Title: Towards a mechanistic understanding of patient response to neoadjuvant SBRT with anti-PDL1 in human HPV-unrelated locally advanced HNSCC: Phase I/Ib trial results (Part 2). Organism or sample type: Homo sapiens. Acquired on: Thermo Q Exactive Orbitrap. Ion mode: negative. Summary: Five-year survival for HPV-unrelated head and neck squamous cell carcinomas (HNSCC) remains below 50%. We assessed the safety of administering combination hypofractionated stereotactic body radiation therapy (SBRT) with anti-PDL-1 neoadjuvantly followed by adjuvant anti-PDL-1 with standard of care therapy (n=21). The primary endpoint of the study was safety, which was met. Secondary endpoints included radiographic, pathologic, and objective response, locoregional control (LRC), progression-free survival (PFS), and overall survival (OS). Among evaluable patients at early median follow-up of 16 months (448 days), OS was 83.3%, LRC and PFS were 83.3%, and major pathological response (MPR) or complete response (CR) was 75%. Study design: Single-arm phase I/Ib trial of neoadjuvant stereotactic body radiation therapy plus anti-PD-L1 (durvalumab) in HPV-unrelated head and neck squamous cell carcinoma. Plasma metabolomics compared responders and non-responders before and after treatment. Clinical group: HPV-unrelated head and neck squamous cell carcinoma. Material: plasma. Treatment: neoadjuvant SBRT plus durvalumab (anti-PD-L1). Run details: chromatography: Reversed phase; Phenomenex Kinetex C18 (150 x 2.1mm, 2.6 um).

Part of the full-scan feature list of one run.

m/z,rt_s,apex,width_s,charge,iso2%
267.109,113,9.1e3,9,-,-
119.016,113,8.7e3,2,-,-
582.378,113,1.9e5,8,1,6
240.160,113,1.7e5,4,-,-
449.254,113,1.2e5,2,-,-
283.104,113,1.1e5,8,-,-
747.566,113,9.7e4,6,1,-
365.164,113,7.6e4,13,-,-
254.176,113,7.3e4,2,-,-
803.564,113,6.3e4,6,-,-
325.166,113,5.4e4,2,-,-
804.575,113,5.3e4,6,1,-
227.165,113,5.0e4,2,-,-
223.118,113,4.9e4,8,-,-
222.120,113,3.9e4,9,-,-
558.333,113,3.8e4,8,1,30
297.119,113,3.7e4,8,-,-
827.564,113,3.6e4,6,-,-
135.944,113,3.5e4,6,-,-
295.086,113,3.3e4,8,-,-
329.233,113,2.8e4,2,-,-
745.550,113,2.5e4,6,-,-
208.105,113,2.1e4,10,-,-
852.576,113,1.7e4,6,-,-
857.675,113,1.6e4,6,1,-
327.218,113,1.5e4,7,-,-
245.176,113,1.4e4,9,-,-
405.267,113,1.4e4,7,-,-
223.125,113,1.4e4,9,-,-
226.145,113,1.3e4,7,-,-
284.268,113,1.1e4,11,-,-
288.182,113,1.1e4,3,-,-
219.088,113,9.8e3,4,-,-
313.202,113,9.7e3,7,-,-
719.535,113,9.5e3,11,-,-
773.581,113,9.3e3,4,-,-
259.191,113,9.1e3,5,-,-
189.094,113,9.0e3,5,-,-
856.604,113,8.6e3,4,-,-
311.186,113,8.0e3,4,-,-
566.346,114,1.6e5,3,1,-
407.207,114,1.4e5,2,-,-
507.320,114,1.3e5,2,-,-
138.018,114,1.2e5,4,-,-
580.362,114,8.0e4,3,1,-
201.149,114,7.8e4,3,-,-
315.181,114,3.6e4,3,-,-
125.054,114,5.7e3,3,-,-
187.133,115,1.6e5,3,1,-
241.163,115,1.9e4,4,-,-
351.203,115,1.9e5,11,-,-
619.289,115,1.2e5,2,-,-
556.325,115,1.2e5,2,-,-
802.561,115,1.1e5,6,-,-
150.001,115,1.1e5,2,-,-
219.105,115,9.1e4,2,-,-
453.271,115,7.1e4,6,1,-
570.341,115,6.5e4,2,-,-
826.561,115,6.4e4,6,-,-
281.088,115,5.8e4,2,-,-
235.082,115,5.6e4,2,-,-
595.289,115,5.1e4,2,-,-
163.075,115,5.0e4,3,-,-
761.581,115,4.8e4,7,1,-
817.579,115,2.9e4,6,1,-
840.576,115,2.8e4,18,1,-
828.574,115,2.7e4,6,-,-
429.180,115,2.7e4,5,-,-
357.123,115,2.5e4,8,-,-
831.596,115,2.4e4,6,1,-
299.186,115,2.4e4,9,-,-
307.158,115,2.4e4,3,-,-
241.181,115,2.3e4,2,-,-
221.103,115,2.2e4,8,-,-
844.607,115,2.1e4,6,1,-
79.955,115,2.0e4,2,-,-
775.597,115,1.7e4,5,-,-
868.607,115,1.6e4,7,-,-
389.274,115,1.5e4,7,-,-
115.002,115,1.5e4,11,-,-
281.248,115,1.4e4,6,-,-
168.029,115,1.2e4,3,-,-
125.096,115,1.1e4,5,-,-
855.595,115,1.1e4,6,-,-
749.573,115,1.0e4,4,-,-
482.254,115,1.0e4,4,-,-
746.553,115,1.0e4,5,-,-
855.659,115,9.4e3,3,-,-
391.289,115,8.2e3,4,-,-
325.202,115,7.7e3,3,-,-
789.613,115,6.0e3,3,-,-
382.955,116,9.2e4,2,-,-
256.192,116,5.1e4,2,-,-
377.301,116,1.1e4,4,-,-
792.532,116,1.1e4,13,-,-
443.196,116,9.2e3,9,-,-
737.538,116,6.9e3,4,-,-
129.091,117,1.5e5,4,1,-
255.160,117,1.1e5,2,-,-
279.164,117,6.2e4,3,-,-
277.144,117,5.8e4,2,-,-
152.034,117,3.9e4,2,-,-
479.283,117,3.8e4,2,-,-
290.197,117,3.2e4,1,-,-
272.187,117,1.4e4,4,-,-
759.566,117,1.3e4,10,-,-
267.124,117,1.8e5,2,-,-
309.174,117,1.2e5,2,-,-
141.091,117,1.1e5,2,-,-
287.223,117,1.0e4,3,-,-
530.302,118,1.9e5,4,1,32
391.195,118,1.6e5,2,1,-
305.215,118,1.2e5,2,1,-
480.309,118,1.1e5,6,1,-
297.074,118,9.5e4,2,1,-
752.451,118,7.5e4,2,1,-
481.163,118,6.7e4,2,-,-
557.321,118,4.8e4,5,1,-
597.304,118,3.9e4,2,-,-
187.039,118,3.7e4,2,-,-
419.151,118,3.6e4,2,-,-
612.261,118,3.0e4,4,-,-
931.653,118,2.9e4,2,1,-
201.055,118,2.2e4,2,-,-
145.065,118,2.0e4,2,-,-
313.048,118,1.6e4,2,-,-
367.215,118,1.5e4,4,-,-
367.261,118,1.2e4,9,-,-
329.197,118,7.3e3,4,-,-
112.050,118,7.0e3,2,-,-
353.200,118,1.4e5,2,-,-
275.093,118,1.1e5,2,-,-
215.165,118,1.0e5,2,-,-
141.070,118,1.0e5,2,1,-
157.065,118,8.7e4,2,-,-
199.076,118,8.5e4,2,-,-
535.291,118,6.2e4,2,1,-
433.235,118,4.8e4,2,-,-
637.359,118,4.4e4,2,-,-
142.041,118,4.0e4,2,-,-
112.987,118,3.9e4,8,-,-
132.899,118,3.9e4,2,-,-
201.092,118,3.6e4,2,-,-
287.045,118,3.5e4,2,-,-
613.267,118,3.1e4,2,-,-
121.101,118,2.8e4,2,-,-
217.087,118,2.7e4,2,-,-
446.170,118,2.5e4,2,-,-
187.076,118,2.4e4,2,-,-
820.516,118,2.3e4,1,-,-
167.049,118,2.1e4,2,-,-
183.010,118,2.1e4,3,-,-
421.149,118,1.8e4,3,-,-
323.190,118,1.8e4,3,-,-
341.174,118,1.7e4,15,-,-
470.260,118,1.5e4,3,-,-
788.545,118,1.3e4,11,-,-
161.060,118,1.2e4,2,-,-
366.268,118,1.0e4,7,-,-
273.207,118,9.8e3,4,-,-
199.133,119,1.2e5,3,-,-
103.002,119,4.8e3,3,-,-
270.207,120,1.0e5,2,-,-
473.282,120,8.7e4,2,-,-
213.149,120,6.1e4,5,1,-
201.149,120,4.4e4,2,-,-
177.091,120,3.4e4,2,-,-
352.205,120,3.3e4,5,-,-
307.195,120,3.0e4,2,-,-
269.176,120,2.5e4,10,-,-
411.170,120,2.2e4,8,1,-
468.289,120,1.8e4,10,-,-
366.165,120,1.7e4,5,-,-
285.207,120,1.6e4,5,-,-
281.176,120,1.4e4,4,-,-
750.435,120,1.4e4,2,-,-
829.580,120,1.2e4,5,-,-
855.595,120,1.2e4,6,-,-
371.138,120,1.2e4,11,-,-
306.201,120,9.8e3,6,-,-
383.175,120,8.6e3,7,-,-
866.591,120,7.9e3,5,-,-
329.288,120,7.3e3,3,-,-
746.553,120,7.2e3,4,-,-
733.550,120,6.2e3,4,-,-
800.544,120,5.8e3,4,-,-
271.228,120,5.3e3,3,-,-
257.176,120,1.3e5,2,1,-
283.191,120,6.9e4,6,1,-
389.273,120,2.5e4,3,-,-
407.265,120,1.4e4,15,-,-
638.277,120,8.3e3,3,-,-
455.267,120,7.7e3,4,-,-
843.593,120,5.9e3,4,-,-
773.582,120,5.9e3,5,-,-
158.938,120,5.8e3,4,-,-
444.142,120,5.8e3,3,-,-
789.613,120,5.2e3,4,-,-
361.278,120,4.5e3,3,-,-
556.318,121,4.4e4,3,-,-
506.323,121,1.4e4,2,-,-
583.337,121,1.4e4,3,-,-
558.314,121,1.1e4,3,-,-
391.286,121,1.1e5,2,-,-
437.291,121,7.9e4,2,-,-
279.160,121,2.7e4,2,-,-
268.192,121,2.3e4,4,-,-
316.739,121,1.4e4,3,-,-
343.212,121,1.1e4,2,-,-
449.294,121,8.0e3,5,-,-
737.537,121,6.4e3,5,-,-
816.532,121,6.3e3,4,-,-
489.147,121,6.1e3,4,-,-
869.611,121,5.9e3,4,-,-
534.409,121,4.6e3,4,-,-
826.561,122,5.8e4,9,-,-
830.592,122,4.2e4,10,-,-
229.180,122,2.7e4,2,-,-
193.086,122,1.1e4,2,-,-
845.609,122,8.8e3,6,-,-
853.580,122,7.4e3,5,-,-
749.574,122,6.8e3,5,-,-
806.584,122,6.2e3,4,-,-
343.171,122,5.2e3,6,-,-
789.548,122,4.7e3,4,-,-
239.059,123,1.2e5,2,-,-
167.107,123,2.4e4,3,-,-
854.592,123,2.2e4,9,-,-
405.268,123,1.9e4,2,-,-
856.605,123,8.1e3,5,-,-
271.191,124,2.7e4,2,-,-
293.176,124,7.1e4,3,-,-
282.207,125,3.9e4,4,-,-
227.165,126,1.3e5,2,-,-
166.061,127,1.6e4,4,-,-
114.018,128,1.8e4,4,-,-
164.082,128,1.5e4,4,-,-
110.043,128,1.4e4,4,-,-
84.019,128,1.4e4,6,-,-
150.049,128,1.3e4,2,-,-
473.218,128,4.9e4,4,-,-
149.082,129,1.9e4,5,-,-
164.009,130,2.4e4,5,-,-
84.008,130,6.6e4,18,-,-
112.014,130,2.4e4,6,-,-
114.008,130,1.2e5,3,-,-
139.025,130,8.2e4,15,-,-
85.003,130,6.3e4,7,-,-
75.007,130,6.3e4,7,-,-
137.009,130,4.9e4,13,-,-
124.998,130,4.5e4,15,-,-
152.009,130,4.1e4,18,-,-
151.014,130,3.9e4,4,-,-
191.020,130,3.6e4,7,-,-
192.015,130,3.2e4,7,-,-
228.088,130,2.7e4,6,-,-
153.041,130,2.0e4,5,-,-
176.033,131,3.0e4,14,-,-
91.012,131,1.3e5,13,-,-
123.006,131,1.1e5,15,-,-
96.019,131,1.0e5,15,-,-
126.030,131,9.0e4,16,-,-
99.990,131,8.0e4,11,-,-
140.009,131,7.6e4,14,-,-
137.022,131,6.9e4,17,-,-
119.007,131,4.6e4,16,-,-
127.014,131,4.2e4,6,-,-
181.035,131,4.1e4,3,-,-
154.025,131,3.8e4,4,-,-
100.003,131,3.8e4,20,-,-
114.018,131,2.8e4,6,-,-
114.029,131,2.7e4,6,-,-
185.057,133,1.9e5,18,-,-
169.015,133,1.9e5,16,-,-
199.037,133,1.7e5,18,-,-
161.009,133,1.7e5,16,-,-
149.009,133,1.7e5,16,-,-
96.008,133,1.7e5,10,-,-
114.008,133,1.6e5,2,-,-
177.041,133,1.6e5,17,-,-
79.016,133,1.6e5,13,-,-
129.032,133,1.6e5,18,-,-
162.030,133,1.6e5,16,-,-
105.032,133,1.6e5,13,-,-
212.057,133,1.6e5,18,-,-
98.035,133,1.6e5,16,-,-
121.003,133,1.4e5,13,-,-
132.006,133,1.4e5,17,-,-
121.039,133,1.4e5,19,-,-
189.041,133,1.3e5,16,-,-
211.037,133,1.3e5,17,-,-
104.011,133,1.3e5,8,-,-
106.016,133,1.2e5,16,-,-
169.026,133,1.2e5,16,-,-
204.052,133,1.1e5,17,-,-
129.019,133,1.1e5,13,-,-
109.998,133,1.0e5,8,-,-
125.034,133,9.3e4,18,-,-
210.053,133,9.0e4,14,-,-
100.014,133,8.9e4,8,-,-
229.047,133,8.9e4,16,-,-
187.036,133,8.8e4,18,-,-
105.008,133,8.6e4,13,-,-
80.024,133,8.6e4,17,-,-
77.013,133,8.4e4,8,-,-
172.038,133,8.4e4,19,-,-
200.021,133,8.2e4,16,-,-
158.059,133,8.0e4,19,-,-
238.048,133,7.8e4,18,-,-
224.057,133,7.8e4,19,-,-
215.032,133,7.6e4,18,-,-
105.019,133,7.2e4,14,-,-
152.045,133,7.0e4,16,-,-
196.050,133,6.7e4,18,-,-
164.033,133,6.6e4,14,-,-
191.057,133,6.3e4,15,-,-
153.019,133,6.0e4,15,-,-
149.022,133,6.0e4,13,-,-
179.056,133,6.0e4,17,-,-
241.048,133,6.0e4,16,-,-
162.017,133,5.7e4,12,-,-
199.025,133,5.6e4,16,-,-
109.014,133,5.5e4,13,-,-
203.057,133,5.4e4,16,-,-
192.052,133,5.3e4,13,-,-
176.045,133,5.3e4,18,-,-
264.064,133,5.0e4,15,-,-
184.038,133,4.8e4,15,-,-
231.063,133,4.7e4,14,-,-
262.084,133,4.6e4,17,-,-
109.027,133,4.5e4,18,-,-
232.037,133,4.5e4,13,-,-
179.020,133,4.5e4,10,-,-
166.025,133,4.5e4,17,-,-
188.033,133,4.2e4,14,-,-
72.992,133,4.1e4,13,-,-
235.037,133,4.0e4,17,-,-
213.041,133,4.0e4,15,-,-
179.023,133,4.0e4,19,-,-
164.057,133,3.9e4,7,-,-
275.080,133,3.8e4,15,-,-
215.057,133,3.8e4,5,-,-
175.036,133,3.8e4,8,-,-
91.005,133,3.6e4,15,-,-
100.022,133,3.4e4,13,-,-
256.059,133,3.3e4,11,-,-
83.995,133,3.2e4,7,-,-
203.044,133,3.1e4,3,-,-
83.000,133,2.9e4,7,-,-
164.009,133,2.7e4,3,-,-
146.022,133,1.9e5,17,-,-
180.031,133,1.9e5,16,-,-
207.042,133,1.6e5,17,-,-
154.027,133,1.6e5,5,-,-
160.038,133,1.6e5,16,-,-
79.029,133,1.5e5,19,-,-
155.023,133,1.5e5,18,-,-
194.046,133,1.5e5,17,-,-
221.057,133,1.5e5,18,-,-
202.036,133,1.2e5,18,-,-
128.024,133,1.2e5,16,-,-
160.014,133,1.2e5,18,-,-
133.027,133,1.2e5,13,-,-
173.033,133,1.2e5,16,-,-
119.047,133,1.2e5,18,-,-
210.041,133,1.2e5,16,-,-
196.026,133,1.1e5,16,-,-
183.054,133,1.0e5,17,-,-
197.046,133,1.0e5,16,-,-
223.037,133,9.8e4,17,-,-
148.038,133,9.4e4,16,-,-
158.022,133,9.2e4,17,-,-
237.053,133,9.1e4,16,-,-
181.026,133,9.0e4,16,-,-
216.052,133,8.9e4,16,-,-
214.036,133,8.8e4,13,-,-
208.062,133,8.5e4,18,-,-
234.053,133,8.4e4,16,-,-
137.034,133,8.3e4,16,-,-
176.020,133,8.2e4,16,-,-
206.046,133,7.7e4,18,-,-
201.041,133,7.4e4,11,-,-
240.064,133,6.7e4,16,-,-
185.021,133,6.1e4,12,-,-
219.042,133,6.0e4,15,-,-
222.042,133,5.9e4,17,-,-
197.034,133,5.6e4,13,-,-
157.038,133,5.5e4,15,-,-
243.063,133,5.4e4,16,-,-
228.052,133,5.3e4,15,-,-
251.068,133,5.2e4,16,-,-
199.049,133,5.1e4,14,-,-
179.035,133,4.8e4,16,-,-
227.032,133,4.7e4,17,-,-
150.017,133,4.6e4,17,-,-
195.030,133,4.5e4,16,-,-
195.067,133,4.4e4,19,-,-
208.050,133,4.3e4,16,-,-
261.064,133,4.2e4,16,-,-
181.039,133,4.1e4,18,-,-
